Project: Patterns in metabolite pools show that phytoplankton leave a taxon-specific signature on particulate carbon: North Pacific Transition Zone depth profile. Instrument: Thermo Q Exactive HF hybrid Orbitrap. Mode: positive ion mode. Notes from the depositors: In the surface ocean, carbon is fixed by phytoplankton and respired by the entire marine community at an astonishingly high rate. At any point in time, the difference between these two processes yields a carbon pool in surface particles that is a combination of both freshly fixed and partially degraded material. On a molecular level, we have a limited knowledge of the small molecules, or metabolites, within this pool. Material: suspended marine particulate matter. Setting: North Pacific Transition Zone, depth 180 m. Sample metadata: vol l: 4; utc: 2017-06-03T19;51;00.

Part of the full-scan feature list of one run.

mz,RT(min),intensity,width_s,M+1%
140.034,0.07,5.6e4,5,-
169.159,0.07,5.4e4,5,-
145.050,0.07,5.0e4,5,-
147.102,0.07,4.9e4,5,-
91.040,0.07,4.8e4,4,-
136.120,0.07,4.8e4,4,-
181.122,0.07,4.6e4,4,-
183.102,0.07,4.5e4,5,-
177.055,0.07,4.5e4,5,-
130.050,0.07,4.1e4,5,-
159.065,0.07,4.0e4,5,-
157.050,0.07,4.0e4,5,-
184.043,0.07,3.8e4,5,-
173.081,0.07,3.6e4,4,-
165.055,0.07,3.5e4,5,-
215.164,0.07,3.3e4,5,-
185.081,0.07,3.0e4,5,-
223.096,0.07,3.0e4,5,-
181.086,0.07,3.0e4,5,-
171.065,0.07,2.9e4,5,-
195.102,0.07,2.8e4,5,-
201.112,0.07,2.7e4,4,-
217.180,0.07,2.5e4,5,-
177.128,0.07,2.4e4,4,-
144.102,0.09,1.5e5,4,-
191.128,0.09,9.9e4,60,-
391.284,0.09,9.6e4,8,-
93.022,0.09,7.7e4,3,-
140.070,0.09,7.1e4,5,-
79.022,0.09,6.6e4,3,-
143.044,0.09,5.5e4,4,-
186.149,0.09,5.2e4,3,-
374.836,0.13,1.5e5,4,-
152.071,0.13,7.1e4,18,-
66.035,0.13,6.0e4,7,-
358.234,0.14,8.6e4,8,-
78.956,0.14,8.0e4,10,-
323.270,0.14,7.4e4,9,-
285.181,0.16,1.6e5,9,-
442.901,0.16,1.6e5,6,-
252.928,0.16,1.5e5,8,-
424.865,0.16,1.5e5,6,-
340.041,0.16,1.4e5,20,-
486.865,0.16,1.3e5,7,-
147.998,0.16,1.2e5,9,-
169.980,0.16,1.0e5,7,-
294.952,0.16,1.0e5,16,-
424.024,0.16,9.9e4,17,-
381.239,0.16,9.3e4,6,-
332.869,0.16,9.2e4,5,-
294.874,0.16,9.2e4,5,-
270.895,0.16,8.4e4,5,-
286.212,0.16,7.6e4,10,-
653.989,0.16,5.4e4,9,-
314.018,0.16,5.1e4,16,-
288.207,0.16,5.0e4,13,-
451.281,0.16,4.8e4,6,-
654.830,0.16,4.3e4,4,-
310.061,0.16,3.6e4,14,-
398.265,0.17,1.2e5,9,-
380.174,0.17,6.4e4,8,-
259.148,0.17,6.1e4,11,-
208.002,0.17,5.5e4,52,-
552.811,0.17,5.2e4,6,-
508.847,0.17,4.7e4,5,-
260.150,0.17,3.1e4,9,-
213.094,0.19,6.3e4,5,-
221.129,0.19,4.1e4,81,-
402.042,0.19,3.9e4,9,-
430.036,0.19,3.6e4,8,-
446.006,0.19,2.8e4,9,-
460.269,0.19,2.7e4,9,-
357.968,0.20,1.1e5,30,-
122.060,0.20,8.3e4,49,-
462.917,0.20,2.8e4,6,-
384.978,0.22,1.1e5,21,-
237.946,0.22,8.1e4,16,-
339.921,0.22,5.5e4,38,-
136.105,0.22,4.5e4,71,-
218.129,0.22,2.5e4,8,-
400.992,0.23,9.6e4,35,-
106.066,0.23,8.7e4,33,-
335.978,0.23,8.0e4,52,-
359.966,0.23,6.2e4,19,-
386.977,0.23,5.1e4,12,-
239.944,0.25,7.9e4,13,-
173.129,0.25,2.7e4,18,-
261.121,0.27,2.8e4,14,-
60.082,0.28,1.3e5,38,-
108.056,0.28,3.3e4,78,-
179.064,0.28,3.1e4,7,-
152.948,0.30,9.8e4,83,-
120.081,0.30,4.3e4,81,-
98.080,0.30,3.3e4,27,-
112.095,0.30,2.9e4,12,-
100.051,0.31,3.4e4,7,-
149.117,0.33,1.3e5,85,-
101.060,0.33,4.0e4,113,-
107.086,0.33,3.2e4,37,-
240.143,0.33,3.2e4,9,-
167.107,0.33,2.7e4,15,-
130.065,0.34,1.5e5,34,-
136.076,0.34,7.1e4,51,-
177.055,0.34,2.5e4,7,-
184.108,0.36,3.4e4,21,-
279.159,0.37,2.5e4,7,-
155.107,0.39,2.5e4,25,-
107.050,0.39,2.5e4,6,-
151.112,0.41,3.2e4,9,-
190.050,0.41,2.7e4,14,-
112.059,0.41,2.6e4,13,-
80.027,0.44,4.0e4,69,-
402.042,0.44,2.9e4,7,-
187.098,0.44,2.9e4,10,-
154.947,0.45,4.9e4,45,-
136.112,0.45,4.3e4,91,-
150.128,0.45,3.0e4,45,-
135.092,0.45,2.9e4,8,-
167.101,0.45,2.8e4,18,-
209.129,0.45,2.7e4,9,-
313.996,0.47,1.5e5,89,-
117.091,0.47,4.1e4,55,-
182.173,0.47,3.4e4,8,-
422.184,0.47,2.7e4,15,-
176.093,0.47,2.7e4,13,-
253.060,0.48,6.0e4,37,-
166.144,0.48,4.4e4,60,-
140.107,0.48,3.1e4,48,-
161.082,0.48,2.6e4,5,-
288.207,0.48,2.5e4,7,-
158.097,0.50,3.7e4,79,-
285.030,0.50,2.8e4,8,-
213.114,0.51,2.7e4,15,-
180.159,0.53,3.9e4,89,-
177.077,0.53,3.3e4,18,-
177.055,0.53,3.0e4,18,-
165.077,0.53,2.9e4,23,-
362.068,0.53,2.6e4,28,-
147.055,0.55,3.4e4,18,-
144.081,0.55,3.3e4,26,-
106.053,0.55,3.1e4,88,-
179.126,0.55,3.0e4,15,-
377.005,0.55,2.8e4,9,-
216.086,0.55,2.6e4,11,-
133.076,0.61,3.3e4,77,-
227.559,0.61,2.8e4,9,-
183.113,0.62,3.3e4,30,-
353.353,0.62,3.1e4,21,-
176.118,0.64,3.6e4,54,-
154.086,0.64,3.2e4,11,-
158.118,0.64,2.7e4,12,-
209.103,0.64,2.5e4,16,-
202.108,0.66,3.4e4,16,-
653.989,0.66,3.0e4,26,-
249.123,0.66,2.4e4,22,-
356.280,0.67,7.6e4,128,-
143.154,0.67,3.7e4,11,-
115.076,0.67,2.5e4,10,-
150.091,0.69,3.9e4,87,-
214.127,0.70,3.6e4,76,-
164.107,0.70,2.6e4,18,-
167.101,0.72,2.6e4,20,-
312.910,0.73,4.7e4,94,-
353.353,0.73,2.7e4,7,-
111.075,0.77,3.4e4,25,-
166.109,0.77,3.3e4,12,-
161.082,0.78,3.5e4,17,-
242.284,0.78,3.4e4,49,-
422.184,0.78,3.4e4,30,-
318.170,0.78,2.6e4,22,-
147.055,0.80,3.3e4,34,-
147.931,0.80,2.5e4,7,-
358.163,0.80,2.5e4,6,-
210.113,0.81,3.1e4,29,-
342.218,0.81,2.9e4,7,-
177.102,0.81,2.8e4,20,-
209.129,0.81,2.5e4,21,-
394.189,0.81,2.4e4,7,-
357.098,0.84,1.4e5,69,-
234.134,0.84,2.6e4,18,-
288.144,0.84,2.4e4,17,-
179.126,0.86,2.5e4,12,-
147.092,0.86,2.5e4,6,-
249.123,0.90,2.6e4,15,-
97.065,0.92,3.7e4,52,-
164.093,0.92,3.1e4,40,-
368.822,0.92,2.6e4,6,-
100.051,0.93,2.7e4,11,-
188.118,0.97,2.7e4,18,-
218.129,0.98,4.0e4,68,-
149.931,0.98,2.8e4,14,-
406.223,0.98,2.6e4,13,-
186.222,0.98,2.6e4,23,-
227.554,0.98,2.4e4,8,-
160.087,1.00,3.0e4,24,-
225.123,1.00,2.6e4,48,-
152.128,1.01,1.1e5,130,-
132.965,1.01,6.3e4,106,-
176.093,1.01,3.2e4,47,-
353.353,1.01,3.0e4,31,-
